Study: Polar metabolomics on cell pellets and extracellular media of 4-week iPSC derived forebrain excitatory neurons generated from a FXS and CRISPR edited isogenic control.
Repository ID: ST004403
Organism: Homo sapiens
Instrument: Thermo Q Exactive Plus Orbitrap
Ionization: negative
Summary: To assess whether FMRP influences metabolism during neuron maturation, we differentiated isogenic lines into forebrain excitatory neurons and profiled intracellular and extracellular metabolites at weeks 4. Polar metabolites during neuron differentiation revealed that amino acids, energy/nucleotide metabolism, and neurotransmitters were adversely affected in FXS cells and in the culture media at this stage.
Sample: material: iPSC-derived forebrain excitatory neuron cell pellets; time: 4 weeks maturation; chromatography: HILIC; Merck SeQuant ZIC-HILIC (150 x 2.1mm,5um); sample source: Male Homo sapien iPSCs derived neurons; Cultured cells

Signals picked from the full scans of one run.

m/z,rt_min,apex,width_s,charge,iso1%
99.044,8.29,5.7e5,16,-,-
363.091,8.29,3.3e5,10,1,12
530.173,8.29,3.2e5,12,1,30
113.023,8.29,2.3e5,72,-,-
153.027,8.29,1.1e5,10,-,-
190.061,8.29,1.0e5,36,-,-
265.020,8.29,1.0e5,15,-,-
172.957,8.32,3.8e5,10,-,-
562.218,8.32,2.9e5,14,-,-
154.946,8.32,1.1e5,10,-,-
446.152,8.32,2.2e5,7,1,23
144.066,8.34,3.6e5,19,-,-
170.045,8.34,2.3e5,13,-,-
670.176,8.34,1.4e5,10,1,26
300.081,8.34,9.6e4,6,-,-
74.992,8.34,8.7e4,23,-,-
510.145,8.34,1.3e5,7,1,25
231.062,8.36,2.4e5,16,-,-
170.996,8.36,1.5e5,34,-,-
125.023,8.36,1.1e5,41,-,-
323.098,8.36,8.8e4,7,-,-
208.020,8.36,8.8e4,7,-,-
168.027,8.39,6.5e5,17,-,-
175.062,8.39,6.3e5,17,-,-
147.067,8.39,4.7e5,13,-,-
328.059,8.39,4.7e5,9,-,-
189.077,8.39,4.4e5,11,-,-
198.078,8.39,4.0e5,10,-,-
160.051,8.39,4.0e5,10,-,-
149.046,8.39,3.4e5,17,-,-
261.073,8.39,3.1e5,7,1,5
210.078,8.39,2.5e5,11,-,-
123.019,8.39,2.2e5,17,-,-
201.078,8.39,2.2e5,19,-,-
152.046,8.39,2.1e5,16,-,-
150.030,8.39,2.0e5,10,-,-
178.061,8.39,2.0e5,11,-,-
183.067,8.39,2.0e5,6,-,-
161.082,8.39,2.0e5,10,-,-
200.094,8.39,2.0e5,6,-,-
